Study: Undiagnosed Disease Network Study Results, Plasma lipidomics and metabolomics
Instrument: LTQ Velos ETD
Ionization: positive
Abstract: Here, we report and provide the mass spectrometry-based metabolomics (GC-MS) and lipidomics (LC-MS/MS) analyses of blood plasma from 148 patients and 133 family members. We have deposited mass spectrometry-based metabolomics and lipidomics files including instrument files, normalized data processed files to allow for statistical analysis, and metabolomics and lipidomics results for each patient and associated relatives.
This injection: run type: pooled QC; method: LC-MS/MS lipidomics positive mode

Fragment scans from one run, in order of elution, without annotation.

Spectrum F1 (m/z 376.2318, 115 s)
Peak | m/e | RelativeIntensity
:-: | :-: | :-:
1 | 359.2113 | 999
2 | 157.0763 | 520
3 | 341.2193 | 405
4 | 99.0635 | 398
5 | 358.3897 | 173
6 | 97.0798 | 129
7 | 169.1208 | 94
8 | 113.0807 | 90
9 | 299.2739 | 80
10 | 123.0599 | 78
11 | 331.2207 | 63
12 | 313.1614 | 62
13 | 141.1499 | 54
14 | 340.2672 | 54
15 | 215.1643 | 52
16 | 125.1233 | 47
17 | 115.1364 | 46
18 | 357.4133 | 44
19 | 246.1496 | 42
20 | 271.2465 | 42
21 | 316.3416 | 41
22 | 109.0635 | 39

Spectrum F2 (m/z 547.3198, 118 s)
Peak | m/e | RelativeIntensity
:-: | :-: | :-:
1 | 529.5227 | 999
2 | 528.8722 | 815
3 | 417.2849 | 702
4 | 530.3565 | 687
5 | 512.3770 | 556
6 | 487.3098 | 317
7 | 489.3670 | 272
8 | 449.2594 | 220
9 | 459.3697 | 178
10 | 445.1974 | 156
11 | 374.2607 | 156
12 | 359.2101 | 156
13 | 501.4419 | 155
14 | 195.2177 | 154
15 | 427.1657 | 146
16 | 387.3637 | 145
17 | 303.2646 | 137
18 | 361.1404 | 133
19 | 357.2100 | 131
20 | 197.1216 | 125
21 | 502.5705 | 118
22 | 333.2460 | 114

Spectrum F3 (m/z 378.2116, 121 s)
Peak | m/e | RelativeIntensity
:-: | :-: | :-:
1 | 361.2660 | 999
2 | 360.2981 | 879
3 | 99.1033 | 599
4 | 97.0374 | 500
5 | 248.0779 | 418
6 | 113.0745 | 390
7 | 115.1172 | 385
8 | 157.0976 | 357
9 | 123.1622 | 308
10 | 111.1263 | 281
11 | 141.0766 | 272
12 | 95.0685 | 269
13 | 171.1414 | 210
14 | 159.1352 | 192
15 | 359.3463 | 139
16 | 231.0838 | 138
17 | 343.2449 | 136
18 | 109.0816 | 125
19 | 318.1849 | 115
20 | 137.0570 | 108
21 | 342.3113 | 98
22 | 257.0146 | 96

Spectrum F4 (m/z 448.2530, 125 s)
Peak | m/e | RelativeIntensity
:-: | :-: | :-:
1 | 431.2746 | 999
2 | 413.2122 | 347
3 | 430.3643 | 319
4 | 318.2316 | 309
5 | 169.0552 | 296
6 | 115.0305 | 159
7 | 123.0716 | 154
8 | 157.0661 | 150
9 | 97.0639 | 140
10 | 371.2028 | 139
11 | 204.0859 | 133
12 | 99.0391 | 132
13 | 141.1042 | 115
14 | 113.0561 | 99
15 | 385.2400 | 98
16 | 109.0565 | 84
17 | 111.0824 | 84
18 | 301.1170 | 79
19 | 403.2843 | 78
20 | 429.4297 | 77
21 | 125.1081 | 68
22 | 187.1160 | 63

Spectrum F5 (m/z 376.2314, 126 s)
Peak | m/e | RelativeIntensity
:-: | :-: | :-:
1 | 359.2211 | 999
2 | 157.0797 | 523
3 | 99.0629 | 426
4 | 341.3266 | 349
5 | 113.0257 | 135
6 | 169.1721 | 131
7 | 299.2258 | 99
8 | 141.1776 | 74
9 | 123.1401 | 70
10 | 316.2466 | 68
11 | 313.2054 | 63
12 | 331.2600 | 62
13 | 111.0615 | 62
14 | 357.4038 | 59
15 | 246.2031 | 54
16 | 215.1273 | 53
17 | 101.1395 | 51
18 | 109.1359 | 49
19 | 183.1787 | 49
20 | 153.1320 | 47
21 | 317.2590 | 38
22 | 285.2459 | 37

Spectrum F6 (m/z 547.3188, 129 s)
Peak | m/e | RelativeIntensity
:-: | :-: | :-:
1 | 529.3836 | 999
2 | 530.2609 | 717
3 | 547.3192 | 577
4 | 417.2304 | 443
5 | 528.7493 | 335
6 | 512.2679 | 266
7 | 427.0108 | 240
8 | 449.0738 | 235
9 | 489.1986 | 217
10 | 487.3546 | 203
11 | 511.4041 | 156
12 | 459.3432 | 135
13 | 538.7377 | 132
14 | 503.2060 | 115
15 | 470.2578 | 90
16 | 501.4664 | 88
17 | 496.3444 | 87
18 | 285.1979 | 83
19 | 473.3072 | 83
20 | 283.1743 | 82
21 | 215.1580 | 70
22 | 502.3031 | 68

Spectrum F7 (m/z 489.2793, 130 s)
Peak | m/e | RelativeIntensity
:-: | :-: | :-:
1 | 471.2952 | 999
2 | 472.2674 | 856
3 | 480.7900 | 826
4 | 454.3823 | 238
5 | 369.1478 | 211
6 | 443.2995 | 190
7 | 359.2320 | 184
8 | 453.3770 | 179
9 | 470.5286 | 175
10 | 412.3414 | 174
11 | 429.2537 | 164
12 | 391.0531 | 143
13 | 375.1974 | 105
14 | 431.3923 | 102
15 | 123.1510 | 101
16 | 444.2776 | 82
17 | 442.3345 | 77
18 | 457.2442 | 66
19 | 401.3504 | 65
20 | 315.3102 | 65
21 | 389.3191 | 63
22 | 283.2754 | 60

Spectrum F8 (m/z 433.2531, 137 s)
Peak | m/e | RelativeIntensity
:-: | :-: | :-:
1 | 416.2571 | 999
2 | 415.2206 | 776
3 | 387.2727 | 123
4 | 398.2612 | 89
5 | 397.3424 | 88
6 | 373.2291 | 83
7 | 375.3259 | 66
8 | 345.2772 | 65
9 | 389.3038 | 57
10 | 401.3086 | 54
11 | 323.0125 | 50
12 | 333.1651 | 46
13 | 388.2382 | 42
14 | 391.2605 | 41
15 | 303.2284 | 40
16 | 321.0240 | 38
17 | 329.2754 | 37
18 | 341.2915 | 37
19 | 313.1177 | 35
20 | 153.0933 | 35
21 | 382.2609 | 34
22 | 279.2105 | 34

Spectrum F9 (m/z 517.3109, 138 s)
Peak | m/e | RelativeIntensity
:-: | :-: | :-:
1 | 499.3315 | 999
2 | 500.3301 | 450
3 | 387.3048 | 264
4 | 429.1574 | 240
5 | 459.2310 | 227
6 | 485.2756 | 205
7 | 471.3297 | 169
8 | 235.2189 | 159
9 | 457.2814 | 157
10 | 481.4791 | 141
11 | 443.2711 | 139
12 | 482.3160 | 126
13 | 441.3570 | 119
14 | 397.2007 | 118
15 | 419.2712 | 115
16 | 311.2151 | 114
17 | 327.2415 | 112
18 | 385.2908 | 106
19 | 473.3187 | 102
20 | 472.3809 | 102
21 | 369.2405 | 97
22 | 329.2557 | 94

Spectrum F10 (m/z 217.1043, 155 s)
Peak | m/e | RelativeIntensity
:-: | :-: | :-:
1 | 173.1685 | 999
2 | 175.1994 | 643
3 | 188.9275 | 618
4 | 157.1164 | 478
5 | 161.2057 | 451
6 | 159.1330 | 447
7 | 158.1574 | 247
8 | 176.0378 | 225
9 | 147.1322 | 142
10 | 111.1356 | 124
11 | 200.1314 | 116
12 | 131.1616 | 86
13 | 105.0793 | 70
14 | 125.0940 | 53
15 | 118.9460 | 45
16 | 163.1744 | 41
17 | 186.1557 | 34
18 | 146.1624 | 34
19 | 117.0571 | 30
20 | 99.1060 | 26
21 | 143.0071 | 25
22 | 101.0704 | 24

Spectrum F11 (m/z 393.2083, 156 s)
Peak | m/e | RelativeIntensity
:-: | :-: | :-:
1 | 375.2756 | 999
2 | 333.1955 | 647
3 | 335.3130 | 278
4 | 305.3308 | 240
5 | 279.1266 | 207
6 | 293.3244 | 183
7 | 331.3112 | 183
8 | 357.2208 | 155
9 | 384.8755 | 151
10 | 321.0719 | 137
11 | 223.1631 | 136
12 | 374.3741 | 134
13 | 291.1608 | 129
14 | 277.2242 | 125
15 | 311.2223 | 125
16 | 349.3378 | 114
17 | 237.2526 | 114
18 | 235.0894 | 106
19 | 347.3204 | 102
20 | 384.2144 | 101
21 | 207.2259 | 101
22 | 319.2859 | 98

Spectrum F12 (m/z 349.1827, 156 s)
Peak | m/e | RelativeIntensity
:-: | :-: | :-:
1 | 331.2520 | 999
2 | 289.1673 | 554
3 | 235.1324 | 313
4 | 291.1370 | 297
5 | 249.1124 | 257
6 | 261.2426 | 230
7 | 317.2561 | 212
8 | 303.2076 | 149
9 | 267.1204 | 128
10 | 313.2066 | 111
11 | 195.1722 | 110
12 | 332.2764 | 106
13 | 305.1060 | 97
14 | 247.1634 | 96
15 | 209.1154 | 94
16 | 123.0520 | 85
17 | 137.1711 | 83
18 | 191.2238 | 78
19 | 221.1891 | 76
20 | 233.1759 | 76
21 | 205.1393 | 74
22 | 177.2058 | 71

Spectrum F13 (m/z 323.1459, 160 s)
Peak | m/e | RelativeIntensity
:-: | :-: | :-:
1 | 263.1210 | 999
2 | 305.1820 | 849
3 | 209.0624 | 642
4 | 323.1493 | 619
5 | 193.0533 | 441
6 | 235.1451 | 376
7 | 223.1038 | 321
8 | 123.0402 | 258
9 | 265.1436 | 250
10 | 249.1758 | 208
11 | 277.2048 | 206
12 | 137.0382 | 174
13 | 175.0869 | 141
14 | 165.0345 | 127
15 | 279.1025 | 123
16 | 191.0679 | 120
17 | 261.1646 | 110
18 | 251.1424 | 103
19 | 241.1300 | 102
20 | 179.0670 | 99
21 | 221.0589 | 97
22 | 207.1680 | 92

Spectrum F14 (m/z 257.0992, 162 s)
Peak | m/e | RelativeIntensity
:-: | :-: | :-:
1 | 159.1027 | 999
2 | 239.1544 | 891
3 | 175.0596 | 522
4 | 211.1956 | 247
5 | 213.0415 | 221
6 | 169.1547 | 183
7 | 225.1725 | 176
8 | 240.1354 | 154
9 | 197.1689 | 151
10 | 183.0838 | 148
11 | 137.1265 | 147
12 | 199.1810 | 145
13 | 131.1060 | 127
14 | 229.2907 | 98
15 | 224.1800 | 87
16 | 212.2334 | 84
17 | 193.2107 | 76
18 | 139.1470 | 75
19 | 167.1077 | 70
20 | 215.1995 | 70
21 | 210.2249 | 67
22 | 196.1973 | 66

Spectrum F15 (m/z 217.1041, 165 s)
Peak | m/e | RelativeIntensity
:-: | :-: | :-:
1 | 173.0932 | 999
2 | 199.1880 | 703
3 | 175.1531 | 348
4 | 155.1813 | 272
5 | 159.1106 | 171
6 | 157.1954 | 157
7 | 161.2083 | 112
8 | 200.2104 | 75
9 | 143.1847 | 72
10 | 183.1621 | 64
11 | 111.1210 | 62
12 | 129.0626 | 58
13 | 187.1752 | 46
14 | 181.0922 | 39
15 | 125.0109 | 38
16 | 176.0670 | 36
17 | 198.2266 | 31
18 | 174.0082 | 29
19 | 145.1239 | 28
20 | 152.1593 | 27
21 | 188.1705 | 26
22 | 99.0007 | 20

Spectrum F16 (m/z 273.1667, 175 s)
Peak | m/e | RelativeIntensity
:-: | :-: | :-:
1 | 255.1342 | 999
2 | 256.1435 | 458
3 | 213.0866 | 200
4 | 215.1244 | 146
5 | 227.2659 | 144
6 | 231.1233 | 120
7 | 241.1677 | 101
8 | 237.2736 | 85
9 | 163.2037 | 68
10 | 217.2182 | 66
11 | 81.0726 | 48
12 | 187.1905 | 47
13 | 191.2132 | 47
14 | 229.2480 | 47
15 | 171.1719 | 46
16 | 159.0228 | 42
17 | 203.2567 | 36
18 | 149.0378 | 33
19 | 151.0982 | 32
20 | 197.1869 | 32
21 | 199.1264 | 31
22 | 146.8693 | 30

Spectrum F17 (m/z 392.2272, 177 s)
Peak | m/e | RelativeIntensity
:-: | :-: | :-:
1 | 375.2334 | 999
2 | 374.2872 | 697
3 | 357.0592 | 442
4 | 392.2218 | 384
5 | 99.0299 | 356
6 | 113.0622 | 312
7 | 97.0796 | 281
8 | 157.1264 | 263
9 | 123.1563 | 205
10 | 115.0944 | 183
11 | 373.4183 | 182
12 | 329.1780 | 168
13 | 341.2196 | 149
14 | 111.0725 | 134
15 | 262.2220 | 123
16 | 169.1153 | 122
17 | 125.1215 | 118
18 | 346.2530 | 112
19 | 101.0100 | 111
20 | 109.0835 | 108
21 | 149.0676 | 107
22 | 139.0958 | 102

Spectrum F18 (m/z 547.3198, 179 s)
Peak | m/e | RelativeIntensity
:-: | :-: | :-:
1 | 529.2284 | 999
2 | 530.2854 | 541
3 | 417.2028 | 410
4 | 515.1505 | 243
5 | 489.2601 | 226
6 | 459.2766 | 209
7 | 487.2209 | 182
8 | 512.3973 | 163
9 | 471.3814 | 99
10 | 503.3323 | 93
11 | 415.2743 | 90
12 | 511.1805 | 89
13 | 449.2320 | 87
14 | 345.2638 | 77
15 | 470.2788 | 76
16 | 502.4075 | 74
17 | 269.2566 | 59
18 | 341.2266 | 59
19 | 343.2642 | 59
20 | 485.4868 | 59
21 | 181.2000 | 58
22 | 329.1859 | 58

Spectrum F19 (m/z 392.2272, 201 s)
Peak | m/e | RelativeIntensity
:-: | :-: | :-:
1 | 375.1836 | 999
2 | 374.3521 | 893
3 | 357.1687 | 325
4 | 113.0927 | 296
5 | 157.0824 | 280
6 | 99.0336 | 245
7 | 97.0827 | 189
8 | 329.2574 | 182
9 | 111.0422 | 164
10 | 373.3542 | 156
11 | 341.2645 | 137
12 | 273.2734 | 119
13 | 332.3016 | 115
14 | 115.1496 | 115
15 | 141.1006 | 104
16 | 262.3114 | 101
17 | 171.0963 | 101
18 | 127.1523 | 92
19 | 109.1429 | 88
20 | 149.0834 | 85
21 | 227.2240 | 79
22 | 280.2739 | 76

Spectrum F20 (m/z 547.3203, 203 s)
Peak | m/e | RelativeIntensity
:-: | :-: | :-:
1 | 529.4316 | 999
2 | 530.3969 | 719
3 | 417.2950 | 435
4 | 512.2913 | 243
5 | 528.5691 | 194
6 | 487.3214 | 169
7 | 449.1358 | 127
8 | 489.2696 | 117
9 | 471.2880 | 108
10 | 459.3254 | 104
11 | 511.3614 | 102
12 | 227.1750 | 85
13 | 473.3249 | 83
14 | 418.4382 | 82
15 | 357.2162 | 81
16 | 503.4150 | 75
17 | 501.4966 | 71
18 | 228.1683 | 68
19 | 443.3457 | 66
20 | 515.3076 | 59
21 | 343.2495 | 58
22 | 374.3250 | 55

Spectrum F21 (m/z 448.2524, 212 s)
Peak | m/e | RelativeIntensity
:-: | :-: | :-:
1 | 431.2596 | 999
2 | 318.2412 | 356
3 | 169.1679 | 345
4 | 430.3430 | 338
5 | 413.2556 | 310
6 | 115.0655 | 179
7 | 157.1343 | 159
8 | 429.3956 | 152
9 | 371.2541 | 143
10 | 113.0893 | 135
11 | 99.0806 | 130
12 | 109.1341 | 119
13 | 141.0752 | 119
14 | 111.1032 | 118
15 | 101.1035 | 94
16 | 137.1730 | 90
17 | 403.3148 | 90
18 | 301.2344 | 88
19 | 385.2804 | 87
20 | 204.1922 | 83
21 | 187.1981 | 74
22 | 125.0435 | 73

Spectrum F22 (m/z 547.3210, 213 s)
Peak | m/e | RelativeIntensity
:-: | :-: | :-:
1 | 529.4058 | 999
2 | 547.3249 | 851
3 | 530.4400 | 599
4 | 417.2223 | 514
5 | 512.3209 | 308
6 | 528.5954 | 277
7 | 487.2903 | 228
8 | 459.3009 | 187
9 | 489.2061 | 167
10 | 511.1698 | 141
11 | 503.3804 | 106
12 | 515.3426 | 103
13 | 345.0918 | 99
14 | 449.1690 | 99
15 | 418.2201 | 98
16 | 538.7000 | 96
17 | 469.2340 | 73
18 | 470.3315 | 71
19 | 415.2009 | 65
20 | 357.2726 | 65
21 | 457.1139 | 63
22 | 473.2610 | 62

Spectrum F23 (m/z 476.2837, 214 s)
Peak | m/e | RelativeIntensity
:-: | :-: | :-:
1 | 459.2778 | 999
2 | 460.2797 | 511
3 | 417.1424 | 223
4 | 419.2640 | 134
5 | 347.1882 | 123
6 | 458.2392 | 112
7 | 442.2856 | 83
8 | 346.1954 | 82
9 | 441.2874 | 80
10 | 431.2528 | 74
11 | 377.2824 | 60
12 | 157.0849 | 59
13 | 345.1913 | 58
14 | 123.1459 | 57
15 | 363.2748 | 57
16 | 401.3675 | 50
17 | 413.2420 | 50
18 | 379.1503 | 49
19 | 403.2754 | 48
20 | 415.3549 | 45
21 | 307.2289 | 45
22 | 113.0695 | 45

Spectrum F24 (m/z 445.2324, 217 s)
Peak | m/e | RelativeIntensity
:-: | :-: | :-:
1 | 427.3036 | 999
2 | 429.1132 | 661
3 | 428.3104 | 589
4 | 409.2657 | 213
5 | 271.1785 | 211
6 | 436.8774 | 176
7 | 410.3053 | 175
8 | 385.2737 | 163
9 | 381.2946 | 146
10 | 426.4079 | 144
11 | 387.2321 | 143
12 | 347.1194 | 141
13 | 399.3306 | 137
14 | 313.1857 | 98
15 | 253.1207 | 92
16 | 401.3511 | 85
17 | 325.2573 | 76
18 | 357.2335 | 71
19 | 403.3513 | 71
20 | 123.0713 | 65
21 | 341.1466 | 63
22 | 382.4121 | 63

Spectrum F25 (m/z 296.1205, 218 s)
Peak | m/e | RelativeIntensity
:-: | :-: | :-:
1 | 279.2417 | 999
2 | 278.2204 | 538
3 | 277.2269 | 513
4 | 261.1906 | 93
5 | 149.1542 | 79
6 | 253.1154 | 57
7 | 123.0452 | 44
8 | 207.1527 | 42
9 | 259.1519 | 41
10 | 233.2487 | 36
11 | 243.2686 | 35
12 | 235.2126 | 35
13 | 250.1491 | 35
14 | 260.3030 | 33
15 | 249.1329 | 32
16 | 137.1797 | 31
17 | 236.2568 | 30
18 | 237.2516 | 29
19 | 181.0876 | 28
20 | 222.2717 | 28
21 | 170.1064 | 26
22 | 238.1709 | 22

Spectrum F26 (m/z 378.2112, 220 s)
Peak | m/e | RelativeIntensity
:-: | :-: | :-:
1 | 361.2250 | 999
2 | 360.2226 | 965
3 | 99.0366 | 673
4 | 96.9786 | 603
5 | 113.0786 | 536
6 | 123.0540 | 518
7 | 248.1703 | 514
8 | 157.0683 | 501
9 | 141.1683 | 483
10 | 115.0179 | 474
11 | 101.0714 | 315
12 | 111.0279 | 230
13 | 359.2698 | 214
14 | 109.0422 | 210
15 | 95.1163 | 206
16 | 342.3941 | 193
17 | 343.2444 | 191
18 | 231.1611 | 157
19 | 159.1243 | 153
20 | 155.1516 | 148
21 | 318.2935 | 136
22 | 137.1503 | 124

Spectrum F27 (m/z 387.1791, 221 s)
Peak | m/e | RelativeIntensity
:-: | :-: | :-:
1 | 105.0629 | 999
2 | 281.0799 | 450
3 | 369.2390 | 232
4 | 126.9971 | 175
5 | 263.0914 | 143
6 | 370.2892 | 91
7 | 265.1309 | 91
8 | 119.0517 | 74
9 | 97.0846 | 66
10 | 255.1394 | 58
11 | 232.9986 | 54
12 | 145.1280 | 46
13 | 327.1799 | 40
14 | 341.2823 | 38
15 | 109.0232 | 36
16 | 331.2115 | 32
17 | 245.2195 | 32
18 | 137.0647 | 31
19 | 342.3343 | 30
20 | 351.3055 | 29
21 | 329.1788 | 27
22 | 203.0531 | 24

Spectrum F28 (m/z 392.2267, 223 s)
Peak | m/e | RelativeIntensity
:-: | :-: | :-:
1 | 375.1424 | 999
2 | 374.2153 | 648
3 | 357.1926 | 365
4 | 113.0185 | 298
5 | 157.1505 | 288
6 | 99.0248 | 266
7 | 373.2912 | 263
8 | 97.0447 | 190
9 | 115.1192 | 166
10 | 111.0540 | 135
11 | 149.1190 | 113
12 | 109.1140 | 101
13 | 329.0782 | 100
14 | 153.0474 | 98
15 | 341.2759 | 98
16 | 127.0956 | 93
17 | 332.2186 | 83
18 | 169.1133 | 83
19 | 123.1280 | 82
20 | 279.1102 | 78
21 | 315.0310 | 76
22 | 167.1496 | 76

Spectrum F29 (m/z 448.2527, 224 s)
Peak | m/e | RelativeIntensity
:-: | :-: | :-:
1 | 431.2844 | 999
2 | 318.3064 | 419
3 | 430.3571 | 386
4 | 169.0692 | 316
5 | 413.2702 | 273
6 | 157.1965 | 185
7 | 123.0567 | 159
8 | 115.0374 | 154
9 | 99.0532 | 147
10 | 113.0358 | 139
11 | 429.3755 | 136
12 | 97.0922 | 135
13 | 371.1023 | 132
14 | 109.0464 | 131
15 | 141.1602 | 128
16 | 385.2392 | 128
17 | 301.1785 | 112
18 | 111.1003 | 102
19 | 388.2951 | 87
20 | 101.1163 | 83
21 | 204.2141 | 81
22 | 403.3232 | 81

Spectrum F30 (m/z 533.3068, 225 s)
Peak | m/e | RelativeIntensity
:-: | :-: | :-:
1 | 515.3251 | 999
2 | 516.3281 | 644
3 | 524.9740 | 534
4 | 498.4120 | 424
5 | 473.3109 | 368
6 | 403.2219 | 330
7 | 501.4067 | 262
8 | 475.3087 | 184
9 | 514.3101 | 165
10 | 445.3094 | 165
11 | 435.2277 | 155
12 | 487.4027 | 150
13 | 497.2986 | 144
14 | 343.1048 | 131
15 | 521.9911 | 130
16 | 457.4571 | 116
17 | 489.3729 | 99
18 | 456.3669 | 92
19 | 419.2226 | 84
20 | 123.0265 | 81
21 | 360.4264 | 80
22 | 293.1490 | 78

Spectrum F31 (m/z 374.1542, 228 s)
Peak | m/e | RelativeIntensity
:-: | :-: | :-:
1 | 374.1553 | 999
2 | 176.0816 | 242
3 | 177.0853 | 51
4 | 148.0501 | 6

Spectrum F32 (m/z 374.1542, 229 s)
Peak | m/e | RelativeIntensity
:-: | :-: | :-:
1 | 357.2182 | 999
2 | 176.0862 | 583
3 | 356.3236 | 266
4 | 339.3149 | 233
5 | 297.1545 | 126
6 | 329.2924 | 124
7 | 169.1405 | 104
8 | 177.1767 | 97
9 | 311.2067 | 87
10 | 355.3288 | 83
11 | 111.1507 | 64
12 | 123.0660 | 61
13 | 113.0435 | 57
14 | 338.7085 | 49
15 | 316.2885 | 49
16 | 148.0588 | 48
17 | 157.1536 | 46
18 | 279.2570 | 46
19 | 295.2027 | 42
20 | 183.1118 | 37
21 | 315.2779 | 36
22 | 225.2351 | 36

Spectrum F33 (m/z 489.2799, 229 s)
Peak | m/e | RelativeIntensity
:-: | :-: | :-:
1 | 471.2902 | 999
2 | 472.2472 | 667
3 | 480.7983 | 567
4 | 454.2120 | 213
5 | 453.1868 | 176
6 | 429.2814 | 161
7 | 470.4581 | 145
8 | 359.1693 | 132
9 | 431.2484 | 113
10 | 415.2968 | 104
11 | 444.2509 | 83
12 | 477.9749 | 78
13 | 443.2383 | 70
14 | 391.1484 | 66
15 | 369.2596 | 63
16 | 426.3230 | 63
17 | 225.1611 | 62
18 | 368.0068 | 60
19 | 445.3517 | 59
20 | 401.2182 | 57
21 | 123.1082 | 56
22 | 457.2896 | 54

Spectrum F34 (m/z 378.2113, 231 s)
Peak | m/e | RelativeIntensity
:-: | :-: | :-:
1 | 361.2022 | 999
2 | 360.2469 | 646
3 | 157.0314 | 629
4 | 99.0701 | 570
5 | 113.0257 | 472
6 | 97.0758 | 436
7 | 115.0640 | 378
8 | 123.1309 | 321
9 | 101.1287 | 296
10 | 248.2135 | 251
11 | 111.0752 | 203
12 | 139.1028 | 176
13 | 343.2762 | 167
14 | 125.1488 | 166
15 | 155.2043 | 160
16 | 141.0829 | 146
17 | 142.1739 | 143
18 | 290.1741 | 142
19 | 137.0905 | 138
20 | 85.0557 | 130
21 | 327.2721 | 130
22 | 318.2200 | 121

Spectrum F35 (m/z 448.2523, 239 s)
Peak | m/e | RelativeIntensity
:-: | :-: | :-:
1 | 431.2178 | 999
2 | 430.3718 | 527
3 | 318.2030 | 362
4 | 413.2366 | 341
5 | 169.0426 | 252
6 | 429.3539 | 241
7 | 99.0202 | 179
8 | 157.0159 | 164
9 | 141.1301 | 164
10 | 371.1794 | 149
11 | 412.3864 | 147
12 | 113.1054 | 145
13 | 109.0384 | 138
14 | 115.0336 | 135
15 | 123.0575 | 126
16 | 392.1095 | 119
17 | 187.1348 | 117
18 | 97.0417 | 117
19 | 203.9560 | 105
20 | 397.2352 | 104
21 | 403.2844 | 97
22 | 385.1288 | 94

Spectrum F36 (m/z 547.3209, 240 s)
Peak | m/e | RelativeIntensity
:-: | :-: | :-:
1 | 529.3705 | 999
2 | 530.3716 | 557
3 | 417.2131 | 549
4 | 528.6358 | 226
5 | 512.3030 | 196
6 | 487.3994 | 181
7 | 418.3190 | 127
8 | 511.2823 | 94
9 | 489.3876 | 91
10 | 459.2992 | 89
11 | 449.0822 | 79
12 | 265.0095 | 77
13 | 359.2300 | 62
14 | 285.2392 | 62
15 | 235.1929 | 61
16 | 375.2423 | 60
17 | 501.4365 | 60
18 | 515.4189 | 59
19 | 279.1820 | 59
20 | 484.3416 | 57
21 | 343.2582 | 57
22 | 502.7686 | 56

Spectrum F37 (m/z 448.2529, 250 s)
Peak | m/e | RelativeIntensity
:-: | :-: | :-:
1 | 431.2496 | 999
2 | 392.1342 | 476
3 | 430.3770 | 412
4 | 318.2038 | 380
5 | 169.0413 | 352
6 | 413.2266 | 287
7 | 371.2561 | 159
8 | 114.9973 | 154
9 | 156.9606 | 150
10 | 429.3735 | 140
11 | 109.1197 | 138
12 | 99.0682 | 136
13 | 123.0381 | 128
14 | 113.0697 | 117
15 | 204.1309 | 112
16 | 111.0619 | 102
17 | 125.0864 | 101
18 | 141.0923 | 90
19 | 381.2479 | 86
20 | 301.1387 | 84
21 | 101.0704 | 78
22 | 388.2609 | 69

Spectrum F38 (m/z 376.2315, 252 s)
Peak | m/e | RelativeIntensity
:-: | :-: | :-:
1 | 359.1706 | 999
2 | 157.0001 | 515
3 | 99.0559 | 412
4 | 341.1703 | 367
5 | 358.3971 | 275
6 | 113.0682 | 110
7 | 97.1120 | 98
8 | 115.0589 | 95
9 | 169.1189 | 90
10 | 141.1110 | 82
11 | 123.0663 | 74
12 | 299.2316 | 71
13 | 171.0828 | 56
14 | 246.1432 | 52
15 | 125.0763 | 51
16 | 109.0833 | 50
17 | 331.1892 | 50
18 | 111.0525 | 50
19 | 316.0491 | 47
20 | 313.2022 | 45
21 | 229.1486 | 45
22 | 340.3881 | 45

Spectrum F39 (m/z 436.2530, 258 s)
Peak | m/e | RelativeIntensity
:-: | :-: | :-:
1 | 418.3889 | 999
2 | 419.2699 | 718
3 | 99.1192 | 434
4 | 417.3851 | 430
5 | 157.0908 | 398
6 | 401.3565 | 260
7 | 113.0420 | 253
8 | 123.0537 | 227
9 | 97.0209 | 224
10 | 373.3820 | 168
11 | 141.1665 | 164
12 | 306.3054 | 161
13 | 376.2778 | 160
14 | 377.3000 | 148
15 | 115.0945 | 147
16 | 101.1111 | 140
17 | 111.1259 | 131
18 | 375.3825 | 115
19 | 321.3083 | 104
20 | 348.2842 | 104
21 | 391.2826 | 96
22 | 95.1073 | 95

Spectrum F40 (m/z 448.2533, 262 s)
Peak | m/e | RelativeIntensity
:-: | :-: | :-:
1 | 392.1249 | 999
2 | 431.2382 | 987
3 | 430.3945 | 543
4 | 318.1680 | 428
5 | 413.2417 | 303
6 | 391.1306 | 302
7 | 169.0453 | 256
8 | 123.0839 | 186
9 | 157.1507 | 184
10 | 429.3228 | 180
11 | 99.0341 | 177
12 | 115.0448 | 169
13 | 371.2383 | 164
14 | 97.0538 | 155
15 | 113.0322 | 144
16 | 109.0593 | 138
17 | 141.1214 | 117
18 | 385.1011 | 104
19 | 243.1442 | 95
20 | 403.2838 | 95
21 | 204.1219 | 95
22 | 111.1452 | 94

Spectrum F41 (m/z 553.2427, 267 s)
Peak | m/e | RelativeIntensity
:-: | :-: | :-:
1 | 495.1904 | 999
2 | 439.1277 | 446
3 | 123.0414 | 170
4 | 195.0408 | 160
5 | 209.0780 | 159
6 | 137.0572 | 152
7 | 195.0990 | 147
8 | 267.1212 | 130
9 | 309.1691 | 127
10 | 237.1101 | 117
11 | 181.0830 | 110
12 | 97.0642 | 110
13 | 309.1302 | 108
14 | 193.0834 | 101
15 | 369.1818 | 92
16 | 165.0516 | 88
17 | 295.1504 | 88
18 | 223.0924 | 87
19 | 179.0674 | 87
20 | 323.1470 | 79
21 | 323.1824 | 71
22 | 293.1330 | 70

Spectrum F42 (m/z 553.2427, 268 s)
Peak | m/e | RelativeIntensity
:-: | :-: | :-:
1 | 495.2336 | 999
2 | 535.3762 | 129
3 | 423.2659 | 77
4 | 465.3575 | 58
5 | 493.2748 | 48
6 | 309.2568 | 41
7 | 534.5533 | 41
8 | 365.1508 | 35
9 | 517.3766 | 25
10 | 353.2412 | 23
11 | 381.3449 | 23
12 | 439.2541 | 22
13 | 293.2410 | 21
14 | 437.3712 | 21
15 | 492.3708 | 21
16 | 323.1859 | 21
17 | 463.2358 | 21
18 | 295.2438 | 20
19 | 536.3979 | 20
20 | 421.2863 | 20
21 | 307.2087 | 20
22 | 325.2109 | 19

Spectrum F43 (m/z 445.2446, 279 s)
Peak | m/e | RelativeIntensity
:-: | :-: | :-:
1 | 427.3471 | 999
2 | 429.1256 | 824
3 | 428.2762 | 520
4 | 385.2772 | 203
5 | 409.3575 | 192
6 | 436.8968 | 158
7 | 426.2286 | 155
8 | 410.2588 | 129
9 | 399.3405 | 110
10 | 381.3571 | 80
11 | 255.2110 | 73
12 | 400.2900 | 69
13 | 341.0995 | 64
14 | 357.2472 | 63
15 | 313.3080 | 61
16 | 387.2476 | 60
17 | 325.3729 | 60
18 | 329.2166 | 58
19 | 389.3040 | 57
20 | 401.1215 | 54
21 | 283.2748 | 52
22 | 123.1057 | 51

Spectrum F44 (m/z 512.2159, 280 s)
Peak | m/e | RelativeIntensity
:-: | :-: | :-:
1 | 495.3736 | 999
2 | 494.3722 | 442
3 | 503.4379 | 116
4 | 493.4044 | 108
5 | 454.4184 | 81
6 | 453.3506 | 77
7 | 184.0992 | 76
8 | 477.4342 | 76
9 | 267.1798 | 75
10 | 435.4000 | 75
11 | 382.3130 | 68
12 | 502.8050 | 67
13 | 452.3333 | 63
14 | 451.3031 | 61
15 | 423.3822 | 46
16 | 436.4427 | 44
17 | 440.3572 | 43
18 | 467.3775 | 42
19 | 381.3191 | 42
20 | 339.1763 | 41
21 | 449.4642 | 41
22 | 455.2375 | 38

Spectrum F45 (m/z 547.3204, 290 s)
Peak | m/e | RelativeIntensity
:-: | :-: | :-:
1 | 529.4222 | 999
2 | 530.4239 | 642
3 | 538.5885 | 219
4 | 417.3700 | 216
5 | 487.3363 | 192
6 | 512.3380 | 162
7 | 503.4536 | 156
8 | 489.2960 | 153
9 | 528.4783 | 146
10 | 511.4202 | 113
11 | 343.2605 | 112
12 | 501.4718 | 100
13 | 269.2363 | 89
14 | 473.2761 | 73
15 | 459.3433 | 72
16 | 373.2699 | 71
17 | 449.2914 | 69
18 | 470.4174 | 67
19 | 475.3447 | 66
20 | 374.2202 | 63
21 | 443.4149 | 61
22 | 415.3612 | 58

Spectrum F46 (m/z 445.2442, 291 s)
Peak | m/e | RelativeIntensity
:-: | :-: | :-:
1 | 427.3918 | 999
2 | 429.1867 | 882
3 | 428.3735 | 682
4 | 385.1138 | 249
5 | 436.8302 | 226
6 | 399.3264 | 207
7 | 409.4641 | 171
8 | 410.3398 | 152
9 | 426.4155 | 138
10 | 387.3673 | 127
11 | 329.2763 | 102
12 | 325.3511 | 97
13 | 357.2945 | 88
14 | 311.3116 | 86
15 | 371.3217 | 76
16 | 123.0788 | 71
17 | 400.2572 | 70
18 | 347.2880 | 68
19 | 255.2402 | 60
20 | 382.4344 | 57
21 | 388.8483 | 55
22 | 313.3066 | 52

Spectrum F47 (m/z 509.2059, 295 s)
Peak | m/e | RelativeIntensity
:-: | :-: | :-:
1 | 453.1499 | 999
2 | 369.1729 | 114
3 | 491.3254 | 67
4 | 481.1619 | 66
5 | 195.0092 | 50
6 | 425.1746 | 38
7 | 490.3377 | 27
8 | 449.3029 | 21
9 | 379.2353 | 18
10 | 313.1213 | 15
11 | 451.2886 | 13
12 | 209.0772 | 12
13 | 463.4044 | 12
14 | 397.1631 | 12
15 | 421.3337 | 11
16 | 395.1824 | 11
17 | 473.3969 | 10

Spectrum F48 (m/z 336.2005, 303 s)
Peak | m/e | RelativeIntensity
:-: | :-: | :-:
1 | 318.2145 | 999
2 | 319.2166 | 251
3 | 300.3582 | 127
4 | 276.2912 | 124
5 | 123.1497 | 119
6 | 278.1147 | 100
7 | 115.0510 | 99
8 | 101.0338 | 98
9 | 222.1603 | 98
10 | 218.2176 | 79
11 | 301.2305 | 77
12 | 290.2030 | 77
13 | 248.1955 | 66
14 | 138.0682 | 65
15 | 206.1652 | 64
16 | 131.1530 | 57
17 | 99.0259 | 53
18 | 294.2770 | 51
19 | 111.1155 | 49
20 | 291.3198 | 43
21 | 245.1608 | 42
22 | 204.1355 | 42

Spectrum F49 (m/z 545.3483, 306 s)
Peak | m/e | RelativeIntensity
:-: | :-: | :-:
1 | 123.0412 | 999
2 | 97.0641 | 866
3 | 267.1198 | 763
4 | 99.0434 | 683
5 | 195.0990 | 575
6 | 345.1659 | 506
7 | 159.8077 | 482
8 | 432.7718 | 477
9 | 181.0838 | 476
10 | 182.8463 | 401
11 | 228.8113 | 381
12 | 172.9424 | 348

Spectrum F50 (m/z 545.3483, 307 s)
Peak | m/e | RelativeIntensity
:-: | :-: | :-:
1 | 527.3548 | 999
2 | 528.3224 | 608
3 | 423.3722 | 418
4 | 485.1663 | 390
5 | 510.3336 | 249
6 | 415.2754 | 244
7 | 509.4227 | 235
8 | 487.2975 | 214
9 | 526.4686 | 207
10 | 468.4308 | 201
11 | 455.4561 | 122
12 | 457.2771 | 122
13 | 391.2450 | 121
14 | 486.4751 | 121
15 | 357.1859 | 115
16 | 513.3868 | 114
17 | 471.2943 | 104
18 | 355.2365 | 102
19 | 447.2649 | 100
20 | 325.1681 | 93
21 | 441.2947 | 88
22 | 255.2130 | 87

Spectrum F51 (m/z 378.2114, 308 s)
Peak | m/e | RelativeIntensity
:-: | :-: | :-:
1 | 361.2681 | 999
2 | 360.2323 | 957
3 | 99.0850 | 917
4 | 115.1393 | 815
5 | 97.0152 | 726
6 | 157.1143 | 605
7 | 248.1351 | 489
8 | 101.0511 | 424
9 | 113.0391 | 413
10 | 342.8741 | 363
11 | 123.1593 | 355
12 | 111.0493 | 322
13 | 171.1416 | 283
14 | 141.1363 | 275
15 | 318.2815 | 274
16 | 359.2823 | 228
17 | 320.2198 | 205
18 | 231.2437 | 201
19 | 137.1732 | 192
20 | 311.2861 | 153
21 | 333.1860 | 150
22 | 191.1894 | 142

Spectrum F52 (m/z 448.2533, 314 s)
Peak | m/e | RelativeIntensity
:-: | :-: | :-:
1 | 431.3045 | 999
2 | 430.3484 | 634
3 | 355.7107 | 568
4 | 169.1318 | 390
5 | 413.2355 | 389
6 | 318.2112 | 341
7 | 429.3393 | 262
8 | 115.1004 | 243
9 | 123.1277 | 214
10 | 403.2824 | 172
11 | 157.1084 | 162
12 | 109.0632 | 161
13 | 113.0148 | 147
14 | 99.0302 | 141
15 | 393.2270 | 126
16 | 204.1413 | 126
17 | 97.0806 | 115
18 | 141.1389 | 112
19 | 111.0604 | 110
20 | 388.3455 | 98
21 | 125.0922 | 96
22 | 371.2229 | 95

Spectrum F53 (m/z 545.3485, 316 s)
Peak | m/e | RelativeIntensity
:-: | :-: | :-:
1 | 536.2367 | 999
2 | 536.9270 | 263
3 | 527.4360 | 258
4 | 528.3871 | 176
5 | 526.8090 | 127
6 | 487.3989 | 73
7 | 299.9265 | 71
8 | 510.4094 | 69
9 | 322.0528 | 64
10 | 415.2538 | 61
11 | 485.2196 | 58
12 | 457.3348 | 49
13 | 454.4702 | 48
14 | 365.6827 | 40
15 | 499.4237 | 34
16 | 478.1505 | 32
17 | 498.2080 | 31
18 | 509.4603 | 30
19 | 323.0490 | 30
20 | 513.3345 | 30
21 | 341.2899 | 30
22 | 501.2811 | 30

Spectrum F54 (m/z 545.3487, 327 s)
Peak | m/e | RelativeIntensity
:-: | :-: | :-:
1 | 536.3044 | 999
2 | 527.4854 | 936
3 | 528.4636 | 755
4 | 537.0754 | 358
5 | 510.4758 | 338
6 | 526.6528 | 292
7 | 415.2293 | 274
8 | 486.9552 | 264
9 | 485.2842 | 242
10 | 457.4834 | 224
11 | 509.3862 | 164
12 | 501.4785 | 144
13 | 500.5829 | 140
14 | 341.2069 | 133
15 | 285.3420 | 133
16 | 344.0935 | 114
17 | 447.2551 | 110
18 | 413.2791 | 98
19 | 325.2565 | 96
20 | 371.1947 | 95
21 | 327.2981 | 94
22 | 499.4908 | 89

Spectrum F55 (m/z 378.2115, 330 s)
Peak | m/e | RelativeIntensity
:-: | :-: | :-:
1 | 360.2608 | 999
2 | 361.1498 | 679
3 | 157.1401 | 518
4 | 99.1302 | 477
5 | 97.0283 | 430
6 | 113.0404 | 357
7 | 123.1430 | 356
8 | 115.0699 | 347
9 | 248.0629 | 337
10 | 141.1424 | 287
11 | 359.3676 | 253
12 | 318.1512 | 181
13 | 343.1859 | 176
14 | 109.0660 | 153
15 | 290.2895 | 129
16 | 289.3047 | 125
17 | 139.1399 | 121
18 | 101.0672 | 120
19 | 334.2975 | 112
20 | 142.0681 | 108
21 | 320.1046 | 105
22 | 319.1623 | 103

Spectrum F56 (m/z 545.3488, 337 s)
Peak | m/e | RelativeIntensity
:-: | :-: | :-:
1 | 272.2550 | 999
2 | 273.2657 | 953
3 | 527.2721 | 248
4 | 274.2283 | 184
5 | 528.3217 | 145
6 | 444.4681 | 54
7 | 501.3473 | 46
8 | 415.3584 | 45
9 | 510.3582 | 39
10 | 485.2628 | 38
11 | 375.2232 | 31
12 | 471.2455 | 31
13 | 499.4364 | 30
14 | 509.4073 | 29
15 | 487.2651 | 26
16 | 458.3980 | 26
17 | 457.2802 | 23
18 | 373.2370 | 22
19 | 470.0613 | 22
20 | 345.3598 | 21
21 | 311.1640 | 20
22 | 229.2120 | 20

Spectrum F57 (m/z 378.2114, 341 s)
Peak | m/e | RelativeIntensity
:-: | :-: | :-:
1 | 360.3058 | 999
2 | 361.2834 | 661
3 | 99.0891 | 579
4 | 115.0584 | 481
5 | 96.9868 | 434
6 | 157.1357 | 354
7 | 101.0575 | 307
8 | 113.0499 | 293
9 | 141.1266 | 286
10 | 95.1194 | 265
11 | 111.0870 | 253
12 | 248.1505 | 253
13 | 359.3533 | 230
14 | 318.2176 | 176
15 | 327.2448 | 154
16 | 137.1655 | 148
17 | 171.1359 | 129
18 | 320.1739 | 126
19 | 155.1394 | 125
20 | 290.2991 | 124
21 | 321.1641 | 124
22 | 289.2953 | 116

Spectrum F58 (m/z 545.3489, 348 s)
Peak | m/e | RelativeIntensity
:-: | :-: | :-:
1 | 527.3433 | 999
2 | 528.3770 | 477
3 | 526.3813 | 267
4 | 487.3513 | 246
5 | 184.1015 | 241
6 | 510.2801 | 228
7 | 444.9120 | 191
8 | 509.5289 | 160
9 | 485.2434 | 160
10 | 415.3683 | 123
11 | 185.1334 | 115
12 | 457.2545 | 110
13 | 536.7433 | 97
14 | 273.2554 | 93
15 | 345.2200 | 92
16 | 283.2303 | 92
17 | 535.8584 | 79
18 | 285.3187 | 77
19 | 513.4485 | 70
20 | 446.2419 | 69
21 | 186.1507 | 68
22 | 468.1795 | 65

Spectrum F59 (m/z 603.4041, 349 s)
Peak | m/e | RelativeIntensity
:-: | :-: | :-:
1 | 545.3641 | 999
2 | 491.2716 | 279
3 | 321.2175 | 157
4 | 277.2316 | 156
5 | 515.3369 | 104
6 | 559.3472 | 98
7 | 177.1028 | 63
8 | 585.4416 | 57
9 | 544.6884 | 55
10 | 133.0669 | 54
11 | 265.1765 | 39
12 | 309.2425 | 38
13 | 299.1217 | 36
14 | 279.1517 | 35
15 | 303.2458 | 34
16 | 221.0904 | 30
17 | 403.2688 | 30
18 | 235.1736 | 25
19 | 255.1054 | 25
20 | 175.1027 | 23
21 | 497.3326 | 22
22 | 353.1566 | 22

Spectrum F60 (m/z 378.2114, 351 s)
Peak | m/e | RelativeIntensity
:-: | :-: | :-:
1 | 360.3231 | 999
2 | 361.2070 | 687
3 | 115.0303 | 523
4 | 99.0461 | 520
5 | 359.4195 | 447
6 | 157.1122 | 306
7 | 248.1831 | 283
8 | 113.0483 | 280
9 | 123.1496 | 260
10 | 343.2483 | 251
11 | 101.0366 | 249
12 | 141.1458 | 245
13 | 318.2529 | 195
14 | 94.9767 | 176
15 | 231.1664 | 174
16 | 320.3472 | 141
17 | 137.1123 | 103
18 | 342.4047 | 98
19 | 142.1287 | 94
20 | 121.1216 | 92
21 | 109.0843 | 90
22 | 135.1102 | 86
